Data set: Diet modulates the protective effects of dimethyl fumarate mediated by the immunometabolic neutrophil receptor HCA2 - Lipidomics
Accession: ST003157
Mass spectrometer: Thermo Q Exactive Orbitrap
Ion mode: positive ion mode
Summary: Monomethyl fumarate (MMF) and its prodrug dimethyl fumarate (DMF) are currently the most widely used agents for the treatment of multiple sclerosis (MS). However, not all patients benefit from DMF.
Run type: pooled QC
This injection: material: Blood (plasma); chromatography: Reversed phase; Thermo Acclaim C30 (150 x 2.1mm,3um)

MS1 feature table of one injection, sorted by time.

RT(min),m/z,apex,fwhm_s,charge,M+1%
1.20,729.929,8.0e6,6,-,-
1.20,752.443,8.0e6,13,-,-
1.20,848.507,7.8e6,18,2,81
1.20,512.982,7.2e6,6,-,-
1.20,795.968,6.7e6,13,2,104
1.20,892.534,5.8e6,16,2,117
1.20,751.943,5.1e6,18,-,-
1.20,1150.671,5.0e6,18,-,-
1.20,498.307,4.3e6,18,-,-
1.20,707.917,3.7e6,18,-,-
1.20,774.456,3.1e6,19,-,-
1.20,915.051,3.1e6,8,-,-
1.24,481.258,8.5e6,9,-,-
1.24,814.946,7.8e6,14,2,64
1.24,682.869,7.6e6,12,2,90
1.24,558.660,7.0e6,5,3,51
1.24,529.309,6.4e6,9,3,58
1.24,525.284,5.3e6,7,-,-
1.24,638.843,4.5e6,14,-,-
1.24,549.310,3.8e6,14,-,-
1.24,569.310,3.6e6,12,-,-
1.24,578.660,3.4e6,9,-,-
1.24,736.429,3.3e6,16,-,-
1.24,573.335,3.3e6,12,-,-
1.24,613.336,3.2e6,12,-,-
1.26,913.463,9.2e6,7,2,118
1.26,652.869,9.0e6,9,2,62
1.26,726.894,8.9e6,12,2,70
1.26,573.669,7.5e6,14,-,-
1.26,935.475,7.4e6,10,2,118
1.26,957.491,7.2e6,12,2,85
1.26,941.514,7.0e6,7,2,76
1.26,828.973,6.6e6,9,2,87
1.26,588.010,5.9e6,14,-,-
1.26,836.959,5.7e6,12,2,86
1.26,895.512,5.2e6,16,-,-
1.26,437.232,5.0e6,9,-,-
1.26,850.986,4.9e6,12,2,125
1.26,530.961,4.9e6,9,-,-
1.26,859.475,4.6e6,10,-,-
1.26,872.997,4.3e6,14,2,72
1.26,630.856,4.0e6,12,2,101
1.26,880.987,3.9e6,14,2,77
1.26,743.429,3.0e6,16,-,-
1.26,780.452,2.9e6,16,-,-
1.29,792.933,9.1e6,12,2,84
1.29,806.960,9.0e6,12,2,66
1.29,1479.781,8.9e6,7,1,83
1.29,1419.782,7.9e6,10,1,49
1.29,1331.730,7.9e6,10,1,89
1.29,1523.808,7.8e6,10,1,76
1.29,1067.574,7.5e6,7,-,-
1.29,589.307,7.2e6,10,2,55
1.29,1507.832,6.6e6,10,1,58
1.29,1155.627,6.2e6,14,1,87
1.29,963.528,6.2e6,8,2,87
1.29,994.029,5.9e6,7,-,-
1.29,660.856,5.1e6,12,-,-
1.29,873.459,5.1e6,14,-,-
1.29,741.382,4.0e6,12,-,-
1.29,1567.833,4.0e6,12,-,-
1.29,754.420,2.5e6,14,-,-
1.29,563.984,2.3e6,14,-,-
1.31,1259.650,9.3e6,10,-,-
1.31,1375.758,9.0e6,8,-,-
1.31,1111.600,8.5e6,10,-,-
1.31,1463.809,7.5e6,12,-,-
1.31,1127.573,7.0e6,11,-,-
1.31,1215.626,6.9e6,10,1,62
1.31,1171.600,5.3e6,10,-,-
1.31,305.155,4.8e6,9,-,-
1.31,785.410,4.5e6,8,-,-
1.31,603.020,4.3e6,12,-,-
1.31,1551.861,4.2e6,10,1,93
1.31,713.330,3.8e6,15,-,-
1.31,757.357,2.9e6,6,-,-
1.31,683.872,2.9e6,17,-,-
1.31,657.363,2.7e6,10,-,-
1.35,914.547,5.2e6,8,-,-
1.35,858.973,3.8e6,14,-,-
1.35,783.974,3.1e6,8,-,-
1.35,321.161,1.8e6,10,-,-
1.44,315.078,4.0e6,21,-,-
1.44,480.275,2.2e6,8,-,-
1.44,462.264,2.0e6,10,-,-
1.44,498.285,1.4e6,10,1,41
1.44,353.024,1.1e6,8,-,-
1.44,513.159,1.1e6,8,-,-
1.49,331.043,2.8e6,14,-,-
1.49,293.096,2.3e6,15,-,-
1.49,471.185,2.0e6,8,-,-
1.49,369.261,6.0e5,13,-,-
1.54,346.007,9.4e5,29,-,-
1.54,495.149,7.6e5,8,-,-
1.54,334.120,6.8e5,8,-,-
1.54,779.333,5.3e5,10,-,-
1.54,865.049,4.3e5,10,-,-
1.54,626.402,2.5e5,10,-,-
1.57,427.264,5.7e6,13,1,21
1.57,504.169,4.9e6,8,1,29
1.57,443.238,2.0e6,16,1,22
1.57,490.194,1.6e6,12,-,-
1.57,321.240,1.4e6,10,-,-
1.57,467.270,1.2e6,10,1,35
1.57,492.191,9.7e5,10,1,27
1.57,279.092,7.7e5,9,-,-
1.57,820.520,6.3e5,14,2,65
1.57,497.146,5.5e5,8,-,-
1.57,295.225,5.2e5,14,-,-
1.57,689.081,3.9e5,16,-,-
1.57,887.061,3.8e5,17,-,-
1.57,372.129,3.5e5,7,-,-
1.57,798.508,3.5e5,14,2,104
1.57,667.096,3.1e5,16,-,-
1.57,771.481,3.1e5,13,-,-
1.57,776.495,2.8e5,11,-,-
1.57,843.540,2.6e5,14,-,-
1.57,552.326,2.6e5,11,-,-
1.57,513.120,2.5e5,7,-,-
1.57,425.133,2.4e5,7,-,-
1.57,727.029,2.4e5,18,-,-
1.60,501.286,4.4e6,9,1,29
1.60,302.148,2.9e6,12,1,20
1.60,512.332,1.6e6,12,1,29
1.60,353.227,1.5e6,17,1,19
1.60,350.148,1.4e6,9,1,23
1.60,335.147,8.2e5,9,1,21
1.60,369.201,5.8e5,13,-,-
1.60,464.280,5.7e5,9,-,-
1.60,405.128,5.5e5,11,-,-
1.60,324.130,4.8e5,11,-,-
1.60,536.332,4.8e5,20,1,33
1.60,456.329,3.6e5,7,-,-
1.60,673.112,2.7e5,13,-,-
1.60,425.248,2.7e5,7,-,-
1.60,500.301,2.5e5,8,-,-
1.62,289.105,1.4e6,11,1,22
1.62,389.155,1.3e6,16,1,22
1.62,439.275,6.6e5,11,-,-
1.62,534.315,4.2e5,9,-,-
1.62,587.152,3.5e5,11,-,-
1.62,603.125,2.7e5,11,-,-
1.62,482.290,2.4e5,11,-,-
1.66,605.123,4.6e5,9,-,-
1.66,589.149,3.2e5,11,-,-
1.66,368.277,2.8e5,10,-,-
1.66,471.265,2.7e5,10,-,-
1.66,629.148,2.0e5,17,-,-
1.66,351.011,2.0e5,12,-,-
1.66,887.565,1.9e5,10,-,-
1.69,316.163,3.6e6,9,1,21
1.69,582.196,2.0e6,10,1,33
1.69,586.190,6.0e5,10,-,-
1.69,538.347,5.9e5,13,1,34
1.69,753.472,5.3e5,24,1,65
1.69,303.121,4.2e5,10,-,-
1.69,435.211,4.0e5,9,-,-
1.69,264.194,3.8e5,10,-,-
1.69,704.042,3.8e5,32,1,62
1.69,560.331,3.7e5,19,1,52
1.69,301.096,3.5e5,10,-,-
1.69,349.139,3.3e5,10,-,-
1.69,338.145,3.1e5,7,-,-
1.69,726.023,2.7e5,29,-,-
1.69,620.170,2.6e5,10,-,-
1.69,333.165,2.4e5,8,-,-
1.69,453.165,2.0e5,11,-,-
1.69,974.150,1.9e5,11,-,-
1.69,921.581,1.8e5,13,-,-
1.69,611.313,1.8e5,11,-,-
1.69,705.298,1.8e5,9,-,-
1.71,419.238,3.0e5,10,-,-
1.71,542.320,2.9e5,11,-,-
1.71,756.368,2.5e5,11,-,-
1.71,698.025,2.3e5,32,1,40
1.71,584.331,2.2e5,11,-,-
1.71,734.385,2.0e5,9,-,-
1.71,415.209,1.9e5,8,-,-
1.71,411.269,1.9e5,19,-,-
1.71,763.975,1.9e5,23,-,-
1.71,403.170,1.8e5,11,-,-
1.71,996.129,1.8e5,13,-,-
1.71,638.096,1.7e5,14,-,-
1.74,425.227,1.1e6,11,1,24
1.74,761.323,3.4e5,14,1,47
1.74,583.251,1.9e5,13,-,-
1.77,344.277,1.6e6,11,1,19
1.77,409.253,1.5e6,11,1,19
1.77,379.128,8.4e5,9,1,26
1.77,674.198,7.1e5,12,1,27
1.77,358.199,6.5e5,10,1,26
1.77,343.293,4.2e5,9,-,-
1.77,720.009,3.1e5,38,1,42
1.77,741.992,2.6e5,24,-,-
1.77,682.060,2.0e5,32,-,-
1.77,650.420,1.7e5,23,-,-
1.77,445.230,1.7e5,9,-,-
1.79,676.195,8.6e5,11,1,34
1.79,478.230,7.8e5,11,1,23
1.79,365.275,2.2e5,7,-,-
1.79,403.183,2.1e5,9,-,-
1.81,462.256,2.1e6,12,1,22
1.81,422.263,4.6e5,9,1,20
1.81,879.063,2.4e5,19,-,-
1.84,540.363,3.6e5,12,1,30
1.84,355.260,3.0e5,9,1,27
1.86,394.292,2.5e5,8,-,-
1.89,370.292,6.6e5,11,1,26
1.89,337.232,1.8e5,12,-,-
1.92,812.524,2.3e5,35,2,71
1.94,466.290,4.0e5,12,1,24
1.94,415.202,2.4e5,9,1,20
1.94,655.272,1.8e5,15,1,39
1.97,335.217,1.3e6,11,1,19
1.97,351.191,6.4e5,11,1,20
1.97,679.435,2.7e5,27,1,58
1.97,768.198,2.6e5,15,1,43
1.97,413.284,2.1e5,12,1,22
1.97,834.537,2.0e5,31,-,-
1.99,439.275,2.4e6,9,-,-
1.99,766.201,1.8e5,15,1,34
2.02,396.308,2.2e5,12,1,33
2.12,478.319,2.4e6,13,1,40
2.12,305.246,5.4e5,10,1,22
2.12,293.209,1.8e5,10,-,-
2.12,264.230,1.8e5,7,-,-
2.14,536.332,2.3e5,13,-,-
2.14,514.289,2.0e5,17,1,37
2.14,756.953,1.9e5,35,1,72
2.16,566.321,1.1e6,10,-,-
2.19,455.270,7.6e6,11,1,29
2.19,372.309,1.8e6,11,1,25
2.19,394.329,8.9e5,14,1,26
2.19,505.230,3.0e5,11,1,27
2.19,914.316,2.4e5,9,-,-
2.19,734.971,2.0e5,39,-,-
2.21,542.321,7.7e6,11,1,30
2.21,564.303,1.1e6,11,1,28
2.21,580.277,3.1e5,10,-,-
2.21,524.311,2.1e5,9,-,-
2.21,859.031,1.9e5,9,-,-
2.24,371.325,2.8e5,8,-,-
2.24,892.810,1.9e5,16,-,-
2.24,393.307,1.8e5,10,-,-
2.24,948.922,1.8e5,8,-,-
2.26,492.306,7.5e5,20,1,42
2.26,383.202,5.0e5,10,-,-
2.26,925.575,3.1e5,9,-,-
2.26,756.472,1.7e5,8,-,-
2.26,835.039,1.7e5,14,-,-
2.29,540.303,3.3e6,14,1,29
2.29,739.493,1.3e6,15,1,37
2.29,481.230,1.1e6,12,-,-
2.29,556.277,6.3e5,12,1,33
2.29,835.287,5.4e5,7,1,51
2.29,361.271,2.7e5,12,-,-
2.29,700.440,2.5e5,9,-,-
2.29,903.561,2.3e5,12,-,-
2.29,766.478,2.3e5,14,-,-
2.29,799.749,2.2e5,10,-,-
2.29,937.335,2.0e5,7,-,-
2.33,490.288,6.9e6,12,1,25
2.33,450.295,1.8e6,12,-,-
2.33,506.262,1.6e6,12,1,27
2.33,431.214,1.6e6,11,1,22
2.33,500.310,7.8e5,12,1,37
2.33,471.265,6.9e5,8,-,-
2.33,643.282,4.6e5,11,-,-
2.33,915.071,4.3e5,9,-,-
2.33,733.962,3.9e5,10,-,-
2.33,722.704,3.3e5,12,-,-
2.33,904.563,3.2e5,7,-,-
2.33,839.855,3.1e5,6,-,-
2.33,985.616,2.9e5,8,-,-
2.33,857.270,2.7e5,9,1,86
2.33,788.740,2.6e5,10,-,-
2.33,825.514,2.5e5,14,-,-
2.36,603.289,9.0e5,9,-,-
2.36,621.300,7.0e5,9,1,37
2.36,506.321,5.7e5,9,-,-
2.39,532.277,1.9e6,10,1,24
2.39,1057.618,1.1e6,10,-,-
2.39,398.324,1.0e6,9,-,-
2.39,881.547,5.7e5,7,-,-
2.39,936.579,5.7e5,9,-,-
2.42,516.303,8.9e6,10,1,27
2.42,1083.633,4.3e6,9,1,62
2.42,606.292,2.8e6,13,1,36
2.42,531.245,2.8e6,9,-,-
2.42,457.230,2.5e6,11,-,-
2.42,1033.616,1.1e6,6,-,-
2.46,1035.632,6.7e6,9,1,58
2.46,476.310,4.2e6,14,-,-
2.46,1009.617,2.8e6,9,-,-
2.46,987.634,2.7e6,9,-,-
2.46,1157.647,2.1e6,9,-,-
2.50,512.332,8.4e6,10,-,-
2.50,1133.648,5.9e6,12,1,68
2.50,1059.632,5.0e6,9,1,51
2.50,550.326,3.3e6,11,1,34
2.54,507.245,6.2e6,14,1,21
2.54,582.292,4.7e6,12,-,-
2.54,913.567,2.2e6,10,1,52
2.54,928.243,1.3e6,26,-,-
2.64,1604.977,7.1e6,11,1,83
2.67,1333.816,4.1e6,8,-,-
2.69,1001.652,4.7e6,10,-,-
2.69,1077.622,3.6e6,17,1,76
2.69,1321.312,3.5e6,7,-,-
2.69,1051.660,2.4e6,7,-,-
2.72,478.290,4.1e6,13,-,-
2.72,502.290,3.8e6,15,-,-
2.72,337.271,1.3e6,11,-,-
2.76,558.292,5.8e6,18,1,25
2.76,974.598,4.5e6,8,1,57
2.76,840.190,1.8e6,25,-,-
2.76,298.345,1.8e6,8,-,-
2.79,610.305,1.3e6,5,-,-
2.85,508.336,8.5e6,11,1,26
2.85,701.445,1.7e6,24,-,-
2.85,822.514,1.0e6,15,-,-
2.85,800.754,6.6e5,10,-,-
2.87,1037.646,9.1e6,7,1,56
2.87,723.207,2.9e6,21,-,-
2.87,811.258,1.6e6,19,-,-
2.87,718.128,8.4e5,10,3,81
2.87,855.283,6.3e5,7,-,-
2.90,400.339,4.4e6,11,1,27
2.90,1016.668,4.1e6,10,-,-
2.90,973.275,2.6e6,15,1,41
2.90,756.225,2.4e6,15,-,-
2.90,734.213,2.0e6,15,1,52
2.90,659.092,2.0e6,8,3,78
2.90,800.251,1.7e6,15,-,-
2.90,701.194,1.6e6,17,-,-
2.90,790.251,1.5e6,12,-,-
2.90,841.868,1.5e6,30,-,-
2.90,988.958,1.2e6,8,-,-
2.90,876.217,1.1e6,10,-,-
2.90,645.086,1.1e6,9,-,-
2.90,778.741,1.1e6,15,-,-
2.90,732.803,1.1e6,10,-,-
2.90,920.574,1.0e6,10,-,-
2.90,309.276,8.9e5,15,-,-
2.94,1064.666,9.0e6,11,-,-
2.94,592.333,8.2e6,11,1,33
2.94,509.260,3.2e6,12,-,-
2.94,811.178,2.9e6,36,-,-
2.94,767.485,2.6e6,38,1,46
2.94,528.341,2.4e6,11,1,40
2.94,744.969,2.3e6,16,-,-
2.94,1115.695,2.3e6,11,-,-
2.94,972.606,2.3e6,16,-,-
2.94,690.438,2.1e6,8,-,-
2.94,733.963,2.1e6,20,2,113
2.94,756.479,2.0e6,26,-,-
2.94,1091.694,2.0e6,18,-,-
2.94,987.616,1.6e6,15,3,165
2.94,688.443,1.6e6,15,3,121
2.94,584.307,1.6e6,12,-,-
2.94,1002.626,1.5e6,10,-,-
2.94,673.768,1.5e6,14,3,101
2.94,777.989,1.4e6,14,2,139
2.94,1137.679,1.4e6,10,-,-
2.94,552.341,1.3e6,11,-,-
2.94,752.475,1.2e6,16,-,-
2.94,800.000,1.2e6,12,2,125
2.94,788.994,1.2e6,10,2,132
2.94,905.566,1.1e6,8,-,-
2.94,756.727,9.8e5,11,-,-
2.94,979.619,7.7e5,10,-,-
2.99,899.564,7.6e6,21,3,85
2.99,913.906,5.5e6,15,3,131
2.99,869.880,5.2e6,27,3,122
2.99,855.203,5.0e6,17,-,-
2.99,534.292,4.8e6,22,1,37
2.99,928.581,4.6e6,15,3,137
2.99,885.557,3.6e6,15,-,-
2.99,825.853,3.4e6,27,3,152
2.99,841.197,3.2e6,32,-,-
2.99,767.232,3.2e6,20,-,-
2.99,891.569,3.1e6,10,2,89
2.99,943.255,2.9e6,15,3,160
2.99,745.220,2.8e6,15,-,-
2.99,915.245,2.8e6,15,-,-
2.99,913.583,2.5e6,8,2,80
2.99,1113.677,2.2e6,12,1,45
2.99,711.950,2.1e6,10,-,-
2.99,958.111,2.0e6,9,2,168
2.99,722.956,1.9e6,12,-,-
2.99,630.076,1.8e6,15,-,-
2.99,901.242,1.8e6,14,-,-
2.99,789.246,1.6e6,18,-,-
2.99,935.596,1.6e6,9,2,89
2.99,533.260,1.5e6,11,-,-
2.99,781.827,1.5e6,12,-,-
2.99,782.495,1.4e6,12,-,-
2.99,849.529,1.4e6,12,-,-
2.99,615.067,1.3e6,15,-,-
2.99,864.537,1.2e6,9,-,-
